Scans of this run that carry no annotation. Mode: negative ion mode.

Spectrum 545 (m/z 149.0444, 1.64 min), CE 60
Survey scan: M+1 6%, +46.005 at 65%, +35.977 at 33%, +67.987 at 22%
59.012 100
60.668 8
71.012 10
92.343 14
92.704 8
96.350 8
100.170 8
110.002 9
113.754 8

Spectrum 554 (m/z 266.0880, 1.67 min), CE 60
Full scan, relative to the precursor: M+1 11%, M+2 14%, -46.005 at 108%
59.012 55
61.987 55
62.888 43
79.955 100
80.963 65
155.190 58
158.817 60
215.276 65
255.749 60

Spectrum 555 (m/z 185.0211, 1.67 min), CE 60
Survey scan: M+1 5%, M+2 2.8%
78.958 100
79.956 1
110.984 5

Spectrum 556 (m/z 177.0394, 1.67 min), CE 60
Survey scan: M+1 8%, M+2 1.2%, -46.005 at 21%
57.033 29
59.012 30
79.956 100
80.964 35
87.007 46

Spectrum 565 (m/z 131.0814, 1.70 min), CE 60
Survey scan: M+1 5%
50.856 85
50.960 82
51.190 75
54.495 77
65.568 86
87.612 100
121.230 94
123.221 91

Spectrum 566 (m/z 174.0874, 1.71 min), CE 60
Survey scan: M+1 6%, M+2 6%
79.956 31
81.044 16
83.060 32
99.924 29
118.965 97
121.046 15
131.081 100

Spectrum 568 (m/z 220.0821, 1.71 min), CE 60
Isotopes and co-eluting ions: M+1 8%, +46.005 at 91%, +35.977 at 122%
59.012 100
71.012 8
74.023 5
79.956 10
80.964 6
100.039 8

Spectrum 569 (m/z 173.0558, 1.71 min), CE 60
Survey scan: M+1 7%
83.060 100
99.924 29
110.881 23
131.081 53

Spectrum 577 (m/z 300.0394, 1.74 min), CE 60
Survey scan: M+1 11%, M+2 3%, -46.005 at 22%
79.956 61
80.964 46
81.882 11
82.873 12
84.034 10
96.959 100

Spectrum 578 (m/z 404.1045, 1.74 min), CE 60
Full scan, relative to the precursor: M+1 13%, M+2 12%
53.078 3
61.987 100
84.079 4
87.063 4
156.868 4
158.142 4
162.190 4
214.988 4
280.172 4

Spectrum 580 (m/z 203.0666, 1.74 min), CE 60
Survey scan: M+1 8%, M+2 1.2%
62.539 17
66.059 14
75.591 18
79.956 100
80.964 15
92.343 71
96.136 15
143.265 18

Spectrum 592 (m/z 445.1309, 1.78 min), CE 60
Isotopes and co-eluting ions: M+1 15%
61.987 100
74.884 3
94.019 3
164.027 3
202.175 3
228.204 3

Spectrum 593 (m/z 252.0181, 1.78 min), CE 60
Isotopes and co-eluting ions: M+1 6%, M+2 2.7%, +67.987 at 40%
52.475 6
55.813 7
58.602 6
75.541 9
79.956 38
80.964 100
92.340 13
92.345 10
97.740 8
116.154 7

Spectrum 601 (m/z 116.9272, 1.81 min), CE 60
99.924 100
100.924 10
116.927 15

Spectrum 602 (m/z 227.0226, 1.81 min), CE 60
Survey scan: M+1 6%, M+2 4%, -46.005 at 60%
65.011 8
79.956 70
80.964 100
82.177 7
88.163 7
92.340 8
116.508 8

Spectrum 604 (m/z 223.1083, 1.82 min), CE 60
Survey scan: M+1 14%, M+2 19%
61.987 17
66.033 5
79.956 20
80.964 16
89.995 4
94.028 100
102.931 6
116.950 4
180.969 4
194.886 4

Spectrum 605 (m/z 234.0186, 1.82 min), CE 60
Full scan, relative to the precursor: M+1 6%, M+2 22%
54.057 4
79.956 100
80.964 6
89.031 5
130.031 5

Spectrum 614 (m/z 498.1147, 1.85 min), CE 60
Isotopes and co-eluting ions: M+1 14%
56.016 87
60.042 70
92.344 100
107.664 87
110.478 92
139.599 94
154.785 86
167.318 96
245.703 94
437.061 87

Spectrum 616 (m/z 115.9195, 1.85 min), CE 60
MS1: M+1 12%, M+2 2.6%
97.930 3
99.924 100
115.919 1

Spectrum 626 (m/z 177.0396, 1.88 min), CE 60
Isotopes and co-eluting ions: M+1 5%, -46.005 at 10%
57.033 64
59.012 70
61.986 56
75.107 58
87.007 100
118.090 57
130.880 52

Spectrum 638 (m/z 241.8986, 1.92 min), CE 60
61.987 21
103.919 100
104.919 2

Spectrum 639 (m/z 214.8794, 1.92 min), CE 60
61.987 90
99.924 1
103.919 8
122.893 100
123.893 1
144.007 6

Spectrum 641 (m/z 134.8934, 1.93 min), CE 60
51.114 100
52.760 89

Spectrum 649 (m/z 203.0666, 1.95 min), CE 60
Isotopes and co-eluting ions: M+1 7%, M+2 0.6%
79.956 100
84.576 53
92.345 81
103.919 53
109.862 56
130.382 58
138.710 53
160.717 54
161.571 61
200.623 60

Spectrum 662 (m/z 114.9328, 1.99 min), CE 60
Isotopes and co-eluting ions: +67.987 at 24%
50.919 4
78.090 5
97.930 100
99.924 69
114.933 24

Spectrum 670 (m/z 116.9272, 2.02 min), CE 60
99.924 100
100.925 9
116.927 16

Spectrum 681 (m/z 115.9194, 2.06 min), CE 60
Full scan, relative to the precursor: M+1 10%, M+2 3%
97.930 2
99.924 100

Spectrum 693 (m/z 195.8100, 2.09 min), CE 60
61.987 20
103.919 100
104.919 1

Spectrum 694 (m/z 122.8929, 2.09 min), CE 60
53.248 50
54.603 52
87.924 100

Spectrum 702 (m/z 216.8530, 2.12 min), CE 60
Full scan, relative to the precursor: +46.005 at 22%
61.987 100
79.054 3
99.924 62
116.927 13
124.890 73
160.934 3

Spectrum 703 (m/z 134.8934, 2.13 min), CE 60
52.914 83
57.911 100
71.527 100

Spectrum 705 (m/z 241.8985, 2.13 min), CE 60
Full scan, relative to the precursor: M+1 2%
61.987 19
103.919 100
104.919 2

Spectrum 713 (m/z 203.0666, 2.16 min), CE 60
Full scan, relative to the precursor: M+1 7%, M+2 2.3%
56.957 22
68.915 25
79.956 100
82.050 25
99.924 59

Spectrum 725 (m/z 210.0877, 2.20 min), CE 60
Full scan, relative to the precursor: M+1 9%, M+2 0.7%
57.003 7
58.028 35
61.987 100
80.964 15

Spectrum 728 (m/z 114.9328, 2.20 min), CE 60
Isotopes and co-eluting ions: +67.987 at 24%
54.263 10
64.548 11
64.685 11
65.466 11
73.253 13
87.774 10
89.372 12
97.930 96
99.925 100
114.933 44

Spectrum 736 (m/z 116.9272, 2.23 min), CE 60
99.924 100
100.924 9
116.927 15

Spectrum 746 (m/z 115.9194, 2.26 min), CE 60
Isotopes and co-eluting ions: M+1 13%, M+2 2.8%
97.930 2
99.924 100
115.919 2

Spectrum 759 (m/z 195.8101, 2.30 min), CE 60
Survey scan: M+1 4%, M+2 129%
61.987 18
87.924 1
103.919 100
104.919 1

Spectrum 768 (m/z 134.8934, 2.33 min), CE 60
53.711 92
57.691 87
63.409 83
70.402 83
70.506 90
75.004 87
81.961 92
82.202 95
97.678 95
125.300 100

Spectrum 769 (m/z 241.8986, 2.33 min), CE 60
61.987 21
103.919 100
104.919 2

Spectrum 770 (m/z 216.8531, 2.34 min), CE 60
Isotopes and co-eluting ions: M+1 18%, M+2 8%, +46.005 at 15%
54.060 1
61.987 65
87.924 4
99.925 14
103.919 2
116.928 2
122.892 2
123.893 2
124.890 100
125.891 1

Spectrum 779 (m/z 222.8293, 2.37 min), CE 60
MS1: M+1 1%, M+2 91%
60.032 39
61.987 100
102.931 61
141.867 77

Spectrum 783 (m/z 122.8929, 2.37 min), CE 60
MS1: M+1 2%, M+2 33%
50.066 55
86.861 62
87.924 100
113.901 61

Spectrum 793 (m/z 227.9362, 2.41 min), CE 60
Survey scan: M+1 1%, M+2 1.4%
61.987 89
70.583 49
73.283 48
99.924 100
113.171 51
119.905 48
134.355 44

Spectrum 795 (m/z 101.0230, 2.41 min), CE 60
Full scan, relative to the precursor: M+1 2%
52.019 82
56.108 76
57.241 98
92.814 98
97.216 100

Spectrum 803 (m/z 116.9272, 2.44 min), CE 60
99.924 100
100.924 9
116.927 15

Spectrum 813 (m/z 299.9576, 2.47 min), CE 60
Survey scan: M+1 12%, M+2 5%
66.919 64
68.001 65
74.015 62
99.983 81
187.063 73
228.871 100

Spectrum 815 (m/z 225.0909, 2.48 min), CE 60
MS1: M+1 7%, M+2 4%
61.987 100
79.956 97
80.964 4
87.924 41
103.918 17
104.927 79
105.934 5
106.943 3
123.945 14
143.102 3

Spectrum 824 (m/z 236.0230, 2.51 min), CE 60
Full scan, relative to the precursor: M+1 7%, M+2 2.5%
61.987 7
79.956 67
80.964 100
102.948 10
210.811 8
226.130 10
232.132 8

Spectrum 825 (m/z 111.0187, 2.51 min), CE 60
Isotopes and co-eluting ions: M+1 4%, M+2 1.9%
82.941 15
87.835 15
100.787 18
111.019 100

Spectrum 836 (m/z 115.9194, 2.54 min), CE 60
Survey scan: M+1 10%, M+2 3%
97.930 2
99.924 100
115.919 1

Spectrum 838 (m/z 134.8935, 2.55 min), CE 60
75.987 74
107.035 100

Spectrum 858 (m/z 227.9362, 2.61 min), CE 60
55.382 59
63.425 70
64.400 83
68.863 73
92.342 100
104.482 88
138.625 99

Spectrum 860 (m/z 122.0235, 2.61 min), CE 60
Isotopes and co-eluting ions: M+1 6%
53.493 49
55.753 55
58.595 43
74.388 44
88.097 56
92.342 100
97.243 50
97.635 46
103.548 50
107.797 54

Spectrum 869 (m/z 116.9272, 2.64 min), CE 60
99.924 100
100.924 9
116.927 18

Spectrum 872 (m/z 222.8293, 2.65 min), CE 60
61.987 100
81.972 13
85.928 15
102.931 73
136.180 13
189.084 13

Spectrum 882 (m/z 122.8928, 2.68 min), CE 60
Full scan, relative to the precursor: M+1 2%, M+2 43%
53.424 23
57.504 19
57.522 24
61.587 20
61.722 21
62.527 22
71.141 21
85.350 22
87.924 100
91.388 20

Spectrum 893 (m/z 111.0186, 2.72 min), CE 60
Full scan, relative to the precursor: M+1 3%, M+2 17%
50.922 72
52.946 68
54.170 67
56.670 78
82.568 77
89.155 71
90.119 72
92.344 100
97.169 90
105.523 85

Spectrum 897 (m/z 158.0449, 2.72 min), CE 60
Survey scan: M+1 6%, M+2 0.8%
81.020 9
82.028 85
96.044 100
101.020 7
128.034 14

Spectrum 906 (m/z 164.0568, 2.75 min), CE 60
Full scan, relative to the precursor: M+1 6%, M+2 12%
55.969 5
61.987 74
66.008 7
79.956 33
87.924 10
92.989 6
102.947 6
106.027 100

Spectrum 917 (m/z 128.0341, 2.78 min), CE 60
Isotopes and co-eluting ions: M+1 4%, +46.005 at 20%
62.390 60
68.781 59
81.285 58
92.344 86
97.076 58
106.478 68
128.033 100

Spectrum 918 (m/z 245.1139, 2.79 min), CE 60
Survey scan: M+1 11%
57.042 10
59.012 14
67.880 13
79.956 100
80.963 58
86.060 14
151.950 12
179.022 12
184.784 12

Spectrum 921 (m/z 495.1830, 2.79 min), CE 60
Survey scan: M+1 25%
58.028 4
59.012 31
61.987 100
71.012 4
83.889 2
85.898 2
89.023 14
100.039 3
166.170 2
315.228 3

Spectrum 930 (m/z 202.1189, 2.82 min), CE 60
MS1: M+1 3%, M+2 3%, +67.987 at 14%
55.017 50
55.029 46
58.028 100
59.012 10
79.956 16
80.964 13
84.044 10
86.060 40

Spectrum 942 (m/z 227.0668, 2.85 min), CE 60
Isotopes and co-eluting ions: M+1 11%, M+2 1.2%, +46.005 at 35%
59.972 17
66.033 72
79.956 100
80.074 19
94.029 24
96.959 100

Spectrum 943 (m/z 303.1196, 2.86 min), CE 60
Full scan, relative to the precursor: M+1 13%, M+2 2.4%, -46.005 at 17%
58.028 43
72.926 19
79.956 100
80.964 81
96.007 99
118.134 20

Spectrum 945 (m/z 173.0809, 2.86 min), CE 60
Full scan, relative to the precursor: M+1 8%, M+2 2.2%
57.033 100
73.028 23
84.008 16
171.104 23

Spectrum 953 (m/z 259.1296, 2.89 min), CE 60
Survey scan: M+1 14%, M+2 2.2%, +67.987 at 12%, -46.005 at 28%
73.880 16
79.956 75
80.964 100
130.123 23

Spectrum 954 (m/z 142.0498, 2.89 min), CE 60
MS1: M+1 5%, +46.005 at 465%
64.644 80
65.120 64
71.161 68
92.343 100
106.697 70
122.463 79

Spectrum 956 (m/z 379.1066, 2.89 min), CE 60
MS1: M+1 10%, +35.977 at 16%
61.987 17
76.969 9
79.956 100
80.964 27
179.981 7
199.939 9
213.774 7

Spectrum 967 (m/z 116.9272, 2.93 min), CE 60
73.028 2
99.924 100
100.925 9
116.927 14

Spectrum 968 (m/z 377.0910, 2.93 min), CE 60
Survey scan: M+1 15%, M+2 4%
61.987 6
79.956 16
80.964 100
255.816 4

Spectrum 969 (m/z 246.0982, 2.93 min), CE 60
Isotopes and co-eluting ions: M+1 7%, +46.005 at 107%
61.987 13
79.956 100
80.964 21
98.023 73
109.847 9
186.041 17
200.057 22

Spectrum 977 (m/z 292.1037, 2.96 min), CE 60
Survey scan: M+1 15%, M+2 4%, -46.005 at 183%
58.028 14
70.972 8
79.956 100
80.964 95
81.951 9
89.023 25
180.196 11

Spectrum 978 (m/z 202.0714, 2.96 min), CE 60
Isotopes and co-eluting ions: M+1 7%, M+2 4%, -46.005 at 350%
58.028 26
59.012 26
72.044 26
74.022 24
79.956 100
80.964 23
102.055 42
137.058 28
177.174 23
194.042 27

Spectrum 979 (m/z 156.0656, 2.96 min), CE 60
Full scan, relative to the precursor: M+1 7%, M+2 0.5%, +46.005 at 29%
54.579 54
54.803 61
54.999 54
55.017 56
57.650 53
72.241 53
77.349 61
92.344 100
97.658 54
119.099 55

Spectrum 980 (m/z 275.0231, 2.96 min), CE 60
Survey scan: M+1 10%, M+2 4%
59.012 3
79.956 60
80.964 100
87.924 4

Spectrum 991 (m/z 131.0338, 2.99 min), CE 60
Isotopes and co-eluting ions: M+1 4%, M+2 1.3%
56.406 10
65.506 11
69.033 12
87.043 100
92.342 15
97.394 10
111.911 9
117.213 11

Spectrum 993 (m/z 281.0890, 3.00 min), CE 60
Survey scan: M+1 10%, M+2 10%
61.987 22
66.926 5
79.956 26
80.964 34
108.019 100
126.029 6
134.034 5
135.030 8
136.039 5
137.968 7

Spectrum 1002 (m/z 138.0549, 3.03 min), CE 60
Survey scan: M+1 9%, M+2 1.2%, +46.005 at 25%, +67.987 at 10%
50.396 43
55.090 47
56.280 50
92.344 86
94.028 100
96.014 52

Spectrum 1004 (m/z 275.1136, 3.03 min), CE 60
59.012 10
71.012 4
79.956 70
80.964 100
81.033 5
148.823 5

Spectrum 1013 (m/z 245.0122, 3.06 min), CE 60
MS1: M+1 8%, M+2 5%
61.987 1
79.956 100
80.964 2
91.017 1
93.971 1
150.031 2

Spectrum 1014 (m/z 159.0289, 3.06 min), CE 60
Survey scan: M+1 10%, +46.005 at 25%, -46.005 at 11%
57.033 9
61.987 67
63.979 7
69.089 7
75.886 8
131.036 37
132.045 12
153.102 8
159.031 100

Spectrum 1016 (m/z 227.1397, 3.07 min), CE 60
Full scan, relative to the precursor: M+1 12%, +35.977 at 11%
54.080 60
66.033 92
79.956 93
150.958 100
176.029 89

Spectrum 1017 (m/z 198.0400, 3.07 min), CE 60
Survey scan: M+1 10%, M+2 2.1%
61.987 20
80.100 4
81.020 6
82.028 100
96.959 6
97.895 4
114.950 5
128.889 4
182.999 4
193.817 4

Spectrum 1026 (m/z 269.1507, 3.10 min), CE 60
58.028 21
79.956 100
80.964 23
96.959 72
122.060 12

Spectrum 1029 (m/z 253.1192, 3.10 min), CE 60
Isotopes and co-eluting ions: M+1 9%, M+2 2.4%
63.992 17
79.942 20
79.956 93
80.963 51
86.864 21
96.959 100

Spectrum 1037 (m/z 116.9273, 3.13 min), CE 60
99.924 100
100.924 9
116.927 14

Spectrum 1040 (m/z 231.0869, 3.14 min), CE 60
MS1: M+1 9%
57.033 10
59.012 13
71.012 8
71.049 9
72.003 6
79.956 100
80.963 52
85.028 9
99.924 15

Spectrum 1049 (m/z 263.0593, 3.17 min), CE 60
59.012 4
79.956 39
80.964 100
96.959 18
120.052 3
131.060 7
133.980 3
146.047 4

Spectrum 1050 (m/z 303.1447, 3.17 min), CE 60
59.012 4
69.033 2
70.955 2
79.956 43
80.964 100
81.033 3
83.049 3
84.020 3
114.134 2
130.086 3

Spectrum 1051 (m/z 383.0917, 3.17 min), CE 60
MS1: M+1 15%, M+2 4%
61.987 12
69.050 5
79.956 93
80.964 100
210.855 6
250.036 5
270.818 5
303.201 5
316.675 7
345.879 5

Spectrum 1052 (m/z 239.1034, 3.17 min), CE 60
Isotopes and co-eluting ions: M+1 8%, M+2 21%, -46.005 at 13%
61.987 10
66.033 100
79.956 55
80.922 9
80.964 32
96.958 18
101.923 55
190.227 11
196.024 9
230.255 10

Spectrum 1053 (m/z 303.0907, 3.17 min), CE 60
51.031 2
59.012 3
61.987 3
79.956 35
80.964 100
81.033 3
196.163 3

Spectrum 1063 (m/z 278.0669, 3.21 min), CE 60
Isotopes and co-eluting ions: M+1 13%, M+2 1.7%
61.987 46
79.956 100
80.964 64
131.037 56
132.044 64
144.045 77
160.039 67
173.047 48
174.055 59
186.055 22

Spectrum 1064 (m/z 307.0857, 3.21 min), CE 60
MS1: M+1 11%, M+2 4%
79.956 100
80.964 79
96.959 68
149.090 41
150.858 37
159.158 37

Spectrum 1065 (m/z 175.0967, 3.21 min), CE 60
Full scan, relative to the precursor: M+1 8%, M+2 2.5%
57.033 100
71.049 64
118.965 74
120.973 52

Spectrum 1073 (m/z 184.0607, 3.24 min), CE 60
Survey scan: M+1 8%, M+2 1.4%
59.012 40
84.044 100
97.016 40
112.039 70
124.039 62

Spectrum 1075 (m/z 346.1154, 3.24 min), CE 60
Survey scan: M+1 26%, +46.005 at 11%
79.956 100
80.964 77
160.145 20
185.193 18

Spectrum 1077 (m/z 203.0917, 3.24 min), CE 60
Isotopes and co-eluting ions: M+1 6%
53.490 68
55.309 71
58.962 59
59.214 63
85.470 86
92.343 100
124.134 66
137.912 70

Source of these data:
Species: Rattus norvegicus
Instrument: Thermo Q Exactive Orbitrap
Time: 2 weeks
Dose: 0.315 g/kg body weight
Health: CCl4-induced liver fibrosis
Treatment: Rhododendron molle extract
Material: feces
Sample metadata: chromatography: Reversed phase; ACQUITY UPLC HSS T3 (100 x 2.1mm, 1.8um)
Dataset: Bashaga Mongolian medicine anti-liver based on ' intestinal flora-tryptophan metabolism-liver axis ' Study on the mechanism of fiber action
